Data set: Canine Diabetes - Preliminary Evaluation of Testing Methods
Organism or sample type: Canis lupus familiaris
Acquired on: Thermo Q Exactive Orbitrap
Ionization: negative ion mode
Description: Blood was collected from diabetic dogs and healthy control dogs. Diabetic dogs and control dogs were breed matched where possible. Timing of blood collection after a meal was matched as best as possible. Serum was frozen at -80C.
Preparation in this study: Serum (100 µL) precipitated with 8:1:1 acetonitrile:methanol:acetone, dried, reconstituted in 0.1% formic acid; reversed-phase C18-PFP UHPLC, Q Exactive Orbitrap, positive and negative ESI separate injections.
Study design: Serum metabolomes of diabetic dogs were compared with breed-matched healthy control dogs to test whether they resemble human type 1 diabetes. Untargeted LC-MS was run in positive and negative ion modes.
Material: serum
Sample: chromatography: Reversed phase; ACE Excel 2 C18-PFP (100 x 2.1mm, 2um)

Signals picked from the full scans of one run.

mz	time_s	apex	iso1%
923.4937	994	1.3e5	-
877.5793	995	1.5e5	-
99.9253	996	2.9e5	-
98.9389	996	2.0e5	-
922.4908	997	2.1e5	-
99.9253	997	3.2e5	-
90.0093	997	1.2e5	-
136.0514	997	9.9e4	-
124.0515	997	8.4e4	-
918.5477	998	1.1e5	-
99.9253	998	3.0e5	-
112.9988	999	1.0e5	-
116.9636	1000	1.2e5	-
239.0593	1000	2.6e5	17
165.0406	1001	2.9e5	-
313.0783	1001	4.5e5	28
655.1588	1001	1.2e5	61
99.9253	1001	3.3e5	-
116.9615	1002	1.7e5	-
129.9364	1002	1.6e5	-
98.9389	1004	2.3e5	-
99.9253	1004	3.3e5	-
112.9986	1005	1.3e5	-
116.9635	1005	1.3e5	-
286.8409	1006	8.4e4	-
116.7958	1006	1.0e5	-
950.5215	1006	8.6e4	-
878.5912	1007	6.4e5	-
880.5994	1007	1.3e5	-
174.8633	1008	1.2e5	-
99.9253	1008	3.5e5	-
117.0609	1008	1.2e5	-
148.9387	1008	1.0e5	-
116.8949	1009	1.7e5	-
116.7983	1009	7.5e4	-
99.9253	1009	3.3e5	-
112.9985	1009	1.4e5	-
119.9076	1009	1.1e5	-
136.8628	1010	5.8e5	-
832.6062	1010	1.6e5	-
163.8973	1010	1.2e5	-
98.9389	1010	2.4e5	-
167.8365	1011	1.6e5	-
89.0239	1011	1.5e5	-
99.9253	1011	3.5e5	-
593.4784	1011	1.1e5	44
138.8601	1011	8.2e4	-
162.9823	1012	1.7e5	-
155.8656	1012	9.4e4	-
141.9237	1012	2.7e5	-
169.8340	1012	2.2e5	-
855.5928	1013	7.8e4	-
149.9943	1013	5.5e5	-
98.9389	1013	2.6e5	-
102.9323	1013	2.3e5	-
99.9253	1013	3.3e5	-
102.9565	1013	3.4e5	-
121.9997	1013	1.1e5	-
174.8869	1014	2.5e5	-
173.9260	1014	2.0e5	-
212.9107	1014	1.3e5	-
171.8313	1014	1.2e5	-
176.8841	1015	9.3e4	-
110.0248	1015	7.7e4	-
80.9743	1015	1.3e5	-
90.9331	1015	9.0e4	-
182.9884	1015	7.4e4	-
812.5822	1016	8.2e4	-
99.9253	1016	3.3e5	-
117.0596	1016	9.9e4	-
184.8968	1016	7.5e4	-
92.0250	1016	4.1e5	6
116.7956	1016	1.1e5	-
182.8999	1016	1.1e5	-
829.5785	1016	1.6e5	-
213.0151	1017	9.6e4	-
260.9160	1017	1.8e5	-
104.9287	1017	1.1e5	-
99.9253	1017	3.5e5	-
180.9729	1017	2.0e5	-
92.0250	1018	3.1e5	-
119.9469	1018	9.7e4	-
92.0066	1018	1.9e5	-
104.9536	1018	1.4e5	-
176.8432	1018	9.4e4	-
100.9606	1018	5.8e5	-
129.9758	1018	2.3e5	-
98.9389	1019	2.6e5	-
112.9985	1019	1.4e5	-
830.5900	1019	1.9e5	50
854.5896	1019	1.7e5	-
874.4895	1019	1.0e5	-
828.5744	1019	3.4e5	-
801.5478	1019	1.4e5	-
328.9035	1019	7.6e4	-
248.9602	1019	1.1e5	-
800.5446	1020	2.4e5	-
848.5444	1020	2.2e5	60
833.6100	1020	7.7e4	-
178.8424	1020	1.0e5	-
88.0056	1021	1.1e5	-
133.0156	1021	6.4e5	-
109.0280	1021	5.9e5	-
188.0576	1021	4.9e5	-
165.0416	1021	3.7e5	-
163.0625	1021	3.7e5	-
211.0736	1021	3.5e5	-
199.0737	1021	3.4e5	-
174.0784	1021	3.2e5	-
97.0404	1021	2.8e5	-
138.0308	1021	2.7e5	-
176.0577	1021	2.7e5	-
135.0676	1021	2.6e5	-
148.0393	1021	2.6e5	-
98.0357	1021	2.5e5	-
186.0421	1021	2.5e5	-
175.0623	1021	2.3e5	-
123.0438	1021	2.2e5	-
148.0628	1021	2.2e5	-
184.0511	1021	1.9e5	-
150.0550	1021	1.8e5	-
140.0465	1021	1.6e5	-
84.0217	1021	1.6e5	-
162.0427	1021	1.6e5	-
162.0553	1021	1.5e5	-
177.0416	1021	1.5e5	-
151.0625	1021	1.5e5	-
163.0261	1021	1.4e5	-
126.0310	1021	1.4e5	-
175.0507	1021	1.4e5	-
160.0271	1021	1.4e5	-
202.0733	1021	1.4e5	-
148.0278	1021	1.3e5	-
215.0685	1021	1.2e5	-
187.0738	1021	1.2e5	-
187.0502	1021	1.2e5	-
136.0392	1021	1.2e5	-
213.0892	1021	1.1e5	-
123.0075	1021	1.1e5	-
189.0418	1021	1.1e5	-
213.0531	1021	1.1e5	-
190.0734	1021	1.0e5	-
152.0466	1021	1.0e5	-
238.0846	1021	9.4e4	-
81.0453	1021	8.9e4	-
150.0307	1021	5.6e5	4
160.0629	1021	5.3e5	5
159.0555	1021	4.9e5	-
96.0325	1021	4.2e5	-
186.0784	1021	3.8e5	-
135.0438	1021	3.5e5	-
148.0516	1021	3.4e5	-
183.0426	1021	3.3e5	-
146.0235	1021	3.1e5	-
94.0407	1021	2.8e5	-
173.0586	1021	2.0e5	-
137.0468	1021	1.9e5	-
136.0151	1021	1.8e5	-
185.0716	1021	1.7e5	-
200.0578	1021	1.6e5	-
164.0341	1021	1.6e5	-
173.0349	1021	1.3e5	-
223.0738	1021	1.3e5	-
198.0669	1021	1.3e5	-
210.0662	1021	1.1e5	-
113.0355	1021	1.0e5	-
115.0174	1021	7.7e4	-
199.0376	1021	7.6e4	-
171.0561	1022	3.4e5	-
160.0393	1022	3.2e5	-
93.0328	1022	2.5e5	-
209.0580	1022	2.5e5	-
173.0713	1022	2.3e5	-
198.0784	1022	2.1e5	8
146.0599	1022	2.0e5	-
164.0465	1022	1.4e5	-
151.0260	1022	1.4e5	-
196.0508	1022	1.4e5	-
236.0690	1022	9.1e4	-
158.0601	1022	5.2e5	-
183.0553	1022	3.5e5	-
123.0393	1022	3.2e5	-
157.0401	1022	2.8e5	-
185.0584	1022	2.7e5	-
82.0405	1022	2.1e5	-
225.0894	1022	1.2e5	-
201.0532	1022	7.6e4	-
97.0040	1022	5.4e5	-
125.0356	1022	2.4e5	-
98.0119	1022	1.5e5	-
100.0163	1022	8.1e4	-
112.9992	1022	8.0e4	-
94.0043	1023	4.0e5	-
171.0435	1023	2.2e5	-
129.0207	1023	5.4e5	-
145.0156	1023	5.4e5	-
196.0628	1023	4.5e5	-
194.0471	1023	4.3e5	-
173.0467	1023	4.1e5	-
91.0127	1023	4.0e5	-
121.0406	1023	4.0e5	-
171.0674	1023	3.9e5	-
192.0316	1023	3.1e5	-
156.0211	1023	3.1e5	-
135.0200	1023	3.0e5	-
208.0629	1023	2.7e5	-
183.0312	1023	2.7e5	-
185.0469	1023	2.7e5	-
167.0251	1023	2.5e5	-
172.0518	1023	2.2e5	-
169.0157	1023	2.2e5	-
159.0435	1023	2.1e5	-
96.0087	1023	2.1e5	-
207.0424	1023	1.9e5	-
198.0422	1023	1.8e5	-
184.0267	1023	1.7e5	-
195.0555	1023	1.6e5	-
181.0277	1023	1.5e5	-
194.0353	1023	1.4e5	-
174.0308	1023	1.4e5	-
182.0601	1023	1.4e5	-
184.0394	1023	1.4e5	-
162.0310	1023	1.3e5	-
195.0314	1023	1.3e5	-
212.0579	1023	1.1e5	-
199.0629	1023	1.1e5	-
209.0468	1023	1.0e5	-
233.0581	1023	9.1e4	-
235.0738	1023	8.4e4	-
172.0152	1023	8.3e4	-
136.0276	1023	7.9e4	-
175.0262	1023	7.7e4	-
176.0465	1023	7.6e4	-
196.0387	1023	7.5e4	-
169.0399	1023	5.8e5	-
180.0316	1023	5.6e5	-
195.0425	1023	2.2e5	-
169.0283	1023	2.1e5	-
195.0674	1023	1.6e5	-
149.0357	1023	1.0e5	-
160.0153	1023	1.0e5	-
190.9284	1023	8.8e4	-
198.0540	1023	8.4e4	-
207.0671	1023	8.0e4	-
181.0519	1023	6.4e5	-
117.0096	1023	5.4e5	-
123.0200	1023	4.4e5	-
109.0042	1023	4.3e5	-
171.0313	1023	4.3e5	-
156.0447	1023	4.1e5	-
153.0207	1023	3.7e5	-
131.0443	1023	3.1e5	-
160.0518	1023	2.5e5	-
183.0674	1023	2.5e5	-
193.0518	1023	2.3e5	-
168.0561	1023	2.3e5	-
179.0242	1023	2.0e5	-
137.0356	1023	1.9e5	-
193.0269	1023	1.6e5	-
220.0629	1023	1.5e5	-
181.0404	1023	1.5e5	-
221.0581	1023	1.5e5	-
190.0158	1023	1.4e5	-
94.0294	1023	1.3e5	-
192.0447	1023	1.3e5	-
210.0783	1023	1.2e5	-
218.0472	1023	1.1e5	-
107.9964	1023	1.1e5	-
108.0091	1023	9.0e4	-
194.0600	1023	8.8e4	-
205.0395	1023	7.8e4	-
170.0112	1023	7.6e4	-
145.0398	1023	5.4e5	-
133.0281	1023	4.3e5	-
166.0408	1023	3.7e5	-
93.0199	1023	3.5e5	-
105.0455	1023	3.4e5	-
170.0362	1023	3.2e5	-
206.0472	1023	2.6e5	-
92.0139	1023	2.1e5	-
168.0207	1023	1.8e5	-
147.0439	1023	1.7e5	-
101.0143	1023	1.7e5	-
170.0600	1023	1.5e5	-
187.0625	1023	1.3e5	-
122.0244	1023	1.3e5	-
180.0565	1023	1.2e5	-
204.0315	1023	1.1e5	-
110.0249	1023	1.0e5	-
219.0425	1023	9.8e4	-
208.0505	1023	8.3e4	-
180.0198	1023	7.4e4	-
104.0126	1024	6.0e5	-
143.0487	1024	5.2e5	-
179.0363	1024	4.6e5	-
79.0170	1024	4.4e5	-
140.0132	1024	4.4e5	-
143.0249	1024	3.4e5	-
133.0408	1024	3.4e5	-
152.9392	1024	3.2e5	-
171.9337	1024	2.1e5	-
191.0363	1024	2.1e5	-
105.0207	1024	2.0e5	-
105.0092	1024	2.0e5	-
180.0444	1024	1.8e5	-
197.0470	1024	1.8e5	-
172.0395	1024	1.7e5	-
148.0152	1024	1.4e5	-
134.0472	1024	1.2e5	-
107.9415	1024	1.0e5	-
185.0346	1024	9.1e4	-
145.0282	1024	6.1e5	-
117.0457	1024	4.7e5	-
156.0566	1024	4.3e5	-
153.0333	1024	3.8e5	-
157.0284	1024	3.3e5	-
104.0014	1024	3.3e5	-
108.9493	1024	2.7e5	-
80.0249	1024	2.7e5	-
147.0200	1024	2.6e5	-
139.0302	1024	2.6e5	-
193.0395	1024	2.3e5	-
166.0291	1024	1.7e5	-
182.0358	1024	1.6e5	-
133.9448	1024	1.5e5	-
148.9448	1024	1.4e5	-
151.0177	1024	1.4e5	-
205.0518	1024	1.2e5	-
210.0422	1024	1.0e5	-
122.0122	1024	8.0e4	-
189.0206	1024	7.6e4	-
126.0098	1024	4.1e5	-
120.0323	1024	2.9e5	-
164.0254	1024	2.9e5	-
152.0254	1024	2.7e5	-
109.9419	1024	1.4e5	-
124.9444	1024	1.2e5	-
122.9651	1024	7.5e4	-
138.0098	1024	4.0e5	-
104.0377	1024	3.0e5	-
77.0139	1024	1.4e5	-
156.0078	1024	1.2e5	-
79.0058	1024	1.1e5	-
109.0165	1024	1.0e5	-
178.0409	1024	9.4e4	-
111.9373	1024	7.8e4	-
111.0199	1024	4.4e5	-
152.0128	1024	2.6e5	-
178.0285	1024	1.9e5	-
137.0145	1024	1.3e5	-
207.0533	1024	1.2e5	-
171.0200	1024	1.0e5	-
76.0061	1024	9.9e4	-
98.0244	1024	9.3e4	-
109.9338	1024	9.0e4	-
83.0008	1024	7.6e4	-
128.0380	1025	2.8e5	-
80.9743	1025	2.2e5	-
85.0038	1025	4.4e5	-
112.0068	1025	2.4e5	-
87.0195	1025	1.6e5	-
112.0153	1025	1.0e5	-
78.0218	1025	3.0e5	-
82.9714	1026	1.3e5	-
101.0242	1029	1.2e5	-
94.0407	1029	7.5e4	-
83.9960	1036	9.6e4	-
